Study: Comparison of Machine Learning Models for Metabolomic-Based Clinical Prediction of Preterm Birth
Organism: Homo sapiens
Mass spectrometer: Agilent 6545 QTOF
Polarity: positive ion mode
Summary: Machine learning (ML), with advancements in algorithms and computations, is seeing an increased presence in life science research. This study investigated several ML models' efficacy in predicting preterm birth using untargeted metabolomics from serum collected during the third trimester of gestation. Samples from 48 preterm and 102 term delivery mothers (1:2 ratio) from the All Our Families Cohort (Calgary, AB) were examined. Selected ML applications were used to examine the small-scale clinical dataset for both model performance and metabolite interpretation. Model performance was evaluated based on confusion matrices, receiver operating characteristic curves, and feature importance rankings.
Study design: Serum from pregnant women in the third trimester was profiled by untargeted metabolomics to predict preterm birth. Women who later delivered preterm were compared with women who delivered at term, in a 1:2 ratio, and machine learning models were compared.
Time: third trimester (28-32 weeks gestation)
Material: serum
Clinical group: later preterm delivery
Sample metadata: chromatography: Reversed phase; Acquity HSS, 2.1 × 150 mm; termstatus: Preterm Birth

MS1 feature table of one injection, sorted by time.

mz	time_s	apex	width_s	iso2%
208.094	59	5.8e2	3	-
126.055	59	5.6e2	7	-
154.085	59	4.6e2	4	-
180.100	59	4.4e2	2	-
281.142	59	4.2e2	6	-
226.118	59	4.0e2	7	-
138.091	59	2.8e2	2	-
120.066	60	1.3e3	7	-
113.107	60	1.3e3	4	-
157.097	60	7.8e2	3	-
200.113	60	5.7e2	2	-
182.079	60	5.4e2	4	-
134.027	60	5.4e2	7	-
291.068	60	5.0e2	6	-
251.175	60	4.3e2	2	-
270.957	60	3.6e2	2	-
245.150	60	3.3e2	2	-
238.118	60	3.1e2	3	-
242.113	60	2.8e2	2	-
282.119	60	9.5e2	3	-
217.120	60	9.1e2	6	-
240.084	60	8.9e2	6	-
172.096	60	8.7e2	7	-
204.123	60	7.7e2	4	-
232.117	60	7.0e2	8	-
126.066	60	6.2e2	4	-
172.133	60	5.3e2	4	-
227.103	60	3.8e2	4	-
98.097	60	3.6e2	4	-
198.113	60	3.4e2	2	-
347.041	60	3.1e2	2	-
162.050	60	2.8e2	2	-
262.128	60	1.5e3	5	-
284.169	60	1.3e3	7	-
70.065	60	1.2e3	6	-
217.068	60	8.0e2	9	-
187.109	60	6.7e2	7	-
219.084	60	6.4e2	5	-
299.145	60	4.3e2	2	-
248.080	60	4.1e2	7	-
142.086	60	3.9e2	5	-
204.087	60	3.3e2	7	-
249.096	60	3.2e2	3	-
162.076	60	3.2e2	6	-
110.060	60	3.1e2	2	-
152.070	61	9.8e2	6	-
194.556	61	9.1e2	6	-
211.107	61	4.6e2	4	-
139.051	61	3.9e2	5	-
247.078	61	5.3e2	8	-
216.159	61	3.8e2	4	-
340.127	61	3.5e2	2	-
211.068	61	3.4e2	5	-
216.122	61	2.6e2	3	-
219.100	61	4.6e2	5	-
194.118	62	4.8e2	3	-
90.091	62	4.1e2	18	-
190.107	62	9.9e2	6	-
158.092	62	3.6e2	4	-
241.154	62	3.5e2	3	-
246.097	62	3.2e2	6	-
194.117	62	3.2e2	6	-
234.096	62	3.0e2	5	-
131.089	63	1.1e3	7	-
119.016	63	4.0e2	6	-
202.060	63	5.3e2	10	-
123.092	63	5.1e2	10	-
136.061	64	2.9e2	3	-
172.040	64	7.4e2	7	-
133.032	65	1.1e3	6	-
224.936	65	5.8e2	6	-
275.122	65	4.0e2	3	-
347.041	65	3.6e2	2	-
98.984	66	5.4e2	13	-
226.933	66	3.8e2	5	-
223.048	66	1.4e3	9	-
137.045	66	1.2e3	6	-
202.107	66	9.9e2	6	-
184.949	66	4.4e2	10	-
127.072	66	3.6e2	8	-
151.061	66	3.1e2	4	-
201.074	66	2.4e2	2	-
238.013	67	1.3e3	7	-
156.036	67	1.1e3	12	-
182.951	67	1.0e3	8	-
149.046	67	8.3e2	5	-
166.978	67	5.2e2	9	-
123.055	67	4.0e2	2	-
85.498	68	8.8e2	7	-
139.979	68	6.0e2	7	-
188.000	68	1.2e3	7	-
104.040	68	9.6e2	6	-
172.956	68	7.5e2	10	-
120.014	68	5.7e2	5	-
88.018	68	3.5e2	4	-
112.991	68	1.1e3	7	-
81.010	68	9.4e2	6	-
133.927	68	5.8e2	9	-
163.018	69	4.1e2	4	-
172.977	69	4.0e2	4	-
251.955	69	3.2e2	3	-
286.043	69	1.1e3	6	-
143.032	69	3.3e2	2	-
137.019	69	8.5e2	6	-
215.070	69	7.1e2	3	-
191.972	70	8.8e2	6	-
161.029	70	4.3e2	6	-
107.008	70	3.2e2	4	-
107.966	70	3.9e2	5	-
111.968	70	3.1e2	4	-
69.994	71	3.4e2	3	-
186.956	71	4.5e2	3	-
198.989	71	4.4e2	4	-
244.994	71	4.3e2	4	-
147.031	71	6.9e2	5	-
90.008	71	5.2e2	4	-
136.048	71	4.9e2	3	-
104.008	71	3.5e2	3	-
96.960	72	3.4e2	1	-
88.510	72	3.2e2	3	-
91.504	72	3.1e2	3	-
186.074	72	9.3e2	6	-
247.078	72	9.2e2	6	-
219.083	72	6.5e2	5	-
313.080	72	5.1e2	11	-
111.020	72	3.8e2	8	-
124.508	73	1.3e3	6	-
299.029	73	1.3e3	4	-
145.021	73	9.6e2	6	-
149.011	73	5.8e2	3	-
365.140	73	5.7e2	6	-
318.079	73	5.2e2	4	-
205.067	73	5.0e2	3	-
204.159	73	4.9e2	4	-
315.001	73	4.8e2	4	-
214.142	73	4.4e2	4	-
282.119	73	4.4e2	5	-
333.045	73	4.0e2	5	-
85.510	73	3.8e2	6	-
267.058	73	3.7e2	3	-
176.550	73	3.6e2	4	-
251.043	73	2.7e2	3	-
344.132	73	1.3e3	3	-
198.112	73	1.2e3	4	-
160.107	73	1.2e3	4	-
124.086	73	1.1e3	4	-
188.005	73	9.9e2	2	-
208.154	73	9.4e2	3	-
166.085	73	9.1e2	5	-
172.132	73	9.1e2	4	-
110.975	73	7.9e2	7	-
302.119	73	7.7e2	4	-
146.118	73	7.6e2	3	-
184.057	73	7.4e2	2	-
160.133	73	6.9e2	4	-
113.034	73	6.8e2	3	-
147.076	73	6.5e2	4	-
260.044	73	6.4e2	3	-
303.030	73	6.3e2	4	-
259.128	73	6.0e2	3	-
119.036	73	5.4e2	3	-
226.045	73	5.2e2	3	-
212.128	73	4.9e2	3	-
185.984	73	4.8e2	6	-
216.123	73	4.8e2	3	-
227.139	73	4.6e2	2	-
185.165	73	4.1e2	3	-
126.027	73	4.1e2	3	-
227.102	73	4.0e2	2	-
189.125	73	4.0e2	5	-
326.122	73	3.8e2	2	-
56.049	73	3.4e2	3	-
395.301	73	3.3e2	2	-
190.143	73	3.2e2	3	-
316.135	73	1.3e3	3	-
152.031	73	1.1e3	3	-
153.040	73	1.1e3	3	-
299.195	73	9.9e2	3	-
337.145	73	9.4e2	5	-
200.164	73	9.3e2	4	-
128.070	73	8.6e2	3	-
215.139	73	8.6e2	4	-
89.070	73	8.5e2	5	-
252.987	73	8.4e2	4	-
260.159	73	8.2e2	3	-
328.221	73	7.6e2	3	-
100.076	73	7.5e2	5	-
233.033	73	7.1e2	4	-
125.071	73	6.8e2	5	-
110.060	73	6.7e2	3	-
198.148	73	6.4e2	9	-
209.089	73	6.3e2	6	-
297.013	73	6.2e2	3	-
84.044	73	5.9e2	3	-
164.106	73	5.6e2	3	-
204.124	73	5.6e2	4	-
450.159	73	5.5e2	2	-
258.132	73	5.4e2	4	-
200.128	73	5.1e2	5	-
149.080	73	5.1e2	4	-
228.122	73	5.0e2	3	-
287.650	73	5.0e2	3	-
114.531	73	5.0e2	3	-
190.052	73	4.9e2	2	-
246.142	73	4.9e2	3	-
312.110	73	4.7e2	3	-
170.117	73	4.7e2	3	-
152.107	73	4.5e2	3	-
139.075	73	4.5e2	3	-
111.053	73	4.4e2	5	-
251.174	73	4.4e2	5	-
172.096	73	4.3e2	3	-
298.175	73	4.1e2	2	-
110.070	73	3.8e2	2	-
326.242	73	3.5e2	2	-
375.010	73	3.5e2	2	-
206.982	73	3.4e2	2	-
306.048	73	3.3e2	2	-
323.193	73	3.2e2	1	-
211.068	73	3.0e2	2	-
288.104	73	2.8e2	2	-
215.175	74	1.5e3	3	-
123.092	74	1.4e3	4	-
138.091	74	1.4e3	4	-
260.112	74	1.4e3	4	-
143.117	74	1.3e3	4	-
104.053	74	1.2e3	3	-
246.206	74	1.0e3	3	-
140.040	74	1.0e3	6	-
176.091	74	9.9e2	3	-
232.117	74	9.7e2	3	-
191.020	74	9.5e2	4	-
224.127	74	9.0e2	4	-
225.123	74	8.9e2	3	-
204.063	74	8.7e2	3	-
103.994	74	8.5e2	5	-
327.190	74	8.5e2	3	-
143.032	74	8.2e2	7	-
306.080	74	7.5e2	3	-
214.108	74	6.9e2	3	-
240.084	74	6.6e2	7	-
305.119	74	5.7e2	6	-
242.101	74	5.4e2	4	-
234.132	74	5.3e2	3	-
234.097	74	4.8e2	3	-
200.092	74	4.7e2	4	-
315.190	74	4.6e2	3	-
244.126	74	4.6e2	3	-
318.118	74	4.5e2	2	-
267.169	74	4.4e2	4	-
216.054	74	4.4e2	4	-
126.053	74	4.2e2	5	-
227.175	74	4.1e2	2	-
216.097	74	3.9e2	2	-
225.159	74	3.7e2	2	-
226.107	74	3.7e2	2	-
268.138	74	3.6e2	2	-
242.138	74	3.5e2	2	-
247.129	74	3.5e2	2	-
230.112	74	3.3e2	3	-
233.981	74	3.2e2	2	-
247.106	74	3.1e2	5	-
217.155	74	1.3e3	4	-
159.063	74	1.2e3	4	-
219.017	74	1.1e3	5	-
217.101	74	1.0e3	5	-
203.139	74	1.0e3	6	-
196.096	74	9.9e2	4	-
98.060	74	9.9e2	2	-
160.097	74	8.6e2	3	-
243.083	74	7.7e2	7	-
210.111	74	7.0e2	4	-
154.085	74	6.8e2	5	-
273.094	74	6.3e2	7	-
307.186	74	6.2e2	2	-
303.144	74	6.0e2	3	-
226.068	74	4.9e2	7	-
260.079	74	4.7e2	4	-
287.195	74	4.3e2	3	-
254.100	74	4.2e2	3	-
214.002	74	4.1e2	3	-
194.118	74	3.9e2	1	-
240.123	74	3.6e2	3	-
218.139	74	3.6e2	2	-
342.040	74	3.5e2	2	-
221.121	74	3.4e2	2	-
108.080	74	3.4e2	2	-
184.132	74	3.3e2	2	-
91.018	74	3.3e2	3	-
110.010	74	3.1e2	5	-
212.089	74	1.4e3	9	-
214.068	74	1.4e3	6	-
217.067	74	1.0e3	7	-
320.157	74	1.0e3	6	-
233.099	74	9.0e2	6	-
250.104	74	5.1e2	3	-
122.096	74	5.1e2	6	-
234.169	74	4.2e2	3	-
235.048	74	4.0e2	2	-
195.074	74	3.7e2	7	-
114.055	74	3.6e2	2	-
142.086	74	3.6e2	2	-
223.048	74	2.7e2	3	-
152.005	74	2.6e2	2	-
203.088	75	1.1e3	7	-
170.012	75	1.1e3	8	-
176.065	75	7.7e2	6	-
117.054	75	7.5e2	4	-
130.526	75	6.3e2	7	-
275.109	75	6.2e2	6	-
365.086	75	5.7e2	6	-
174.014	75	5.0e2	5	-
188.060	75	4.6e2	5	-
174.080	75	4.2e2	7	-
264.113	75	3.9e2	4	-
389.060	75	3.3e2	3	-
175.047	75	1.4e3	7	-
201.073	75	8.9e2	7	-
94.018	75	6.2e2	12	-
116.528	75	4.4e2	4	-
107.523	75	3.9e2	2	-
215.089	75	4.5e2	10	-
240.999	75	4.4e2	5	-
237.001	75	4.3e2	6	-
168.064	75	4.2e2	7	-
188.000	76	7.9e2	13	-
178.122	76	4.7e2	6	-
176.030	76	8.3e2	8	-
259.025	76	3.5e2	5	-
114.066	76	2.7e2	3	-
199.058	76	9.9e2	9	-
289.020	76	3.4e2	2	-
207.044	77	3.0e2	5	-
213.073	77	6.0e2	9	-
293.146	77	4.1e2	4	-
196.973	78	3.3e2	4	-
209.059	79	3.9e2	4	-
249.027	79	4.0e2	3	-
163.047	79	3.8e2	4	-
162.998	79	4.2e2	2	-
85.498	80	4.4e2	15	-
98.060	80	3.8e2	4	-
69.495	81	4.5e2	42	-
269.053	81	8.7e2	19	-
186.056	81	4.3e2	6	-
149.019	81	1.0e3	4	-
184.060	82	2.8e2	2	-
91.007	83	4.1e2	9	-
175.060	83	3.2e2	5	-
86.060	84	6.0e2	5	-
286.043	84	5.1e2	27	-
122.964	84	1.1e3	139	-
90.008	84	8.1e2	119	-
137.019	85	6.1e2	27	-
337.040	85	3.4e2	5	-
140.951	85	2.9e2	4	-
160.957	85	4.7e2	270	-
244.994	86	1.1e3	9	-
163.018	86	4.2e2	26	-
88.510	86	5.7e2	116	-
130.966	86	4.5e2	13	-
155.082	87	1.5e3	5	-
235.000	87	6.2e2	10	-
109.075	87	4.8e2	4	-
64.977	87	3.2e2	2	-
87.925	87	4.4e2	55	-
193.974	87	6.2e2	12	-
185.078	88	9.9e2	10	-
128.070	88	7.5e2	6	-
112.956	88	4.0e2	37	-
111.968	89	3.1e2	7	-
115.961	89	3.0e2	20	-
178.010	89	4.5e2	36	-
261.984	89	2.8e2	2	-
139.963	89	5.2e2	80	-
191.972	90	6.2e2	20	-
97.969	91	1.1e3	72	-
90.091	91	3.0e2	5	-
199.976	91	2.6e2	3	-
88.932	91	1.1e3	36	-
143.034	91	2.5e2	2	-
198.989	92	4.8e2	25	-
186.956	92	8.7e2	101	-
182.961	92	3.5e2	12	-
172.096	93	8.7e2	9	-
168.063	95	7.9e2	7	-
149.019	95	6.6e2	4	-
105.935	95	3.1e2	3	-
235.048	95	9.3e2	8	-
95.026	95	4.6e2	6	-
202.179	96	7.5e2	5	-
158.154	96	3.8e2	4	-
115.962	97	3.1e2	11	-
116.070	97	1.5e3	5	-
151.096	97	3.6e2	3	-
213.073	97	1.5e3	8	-
67.996	98	4.0e2	12	-
100.076	98	3.5e2	8	-
98.025	98	3.1e2	3	-
175.083	98	3.0e2	7	-
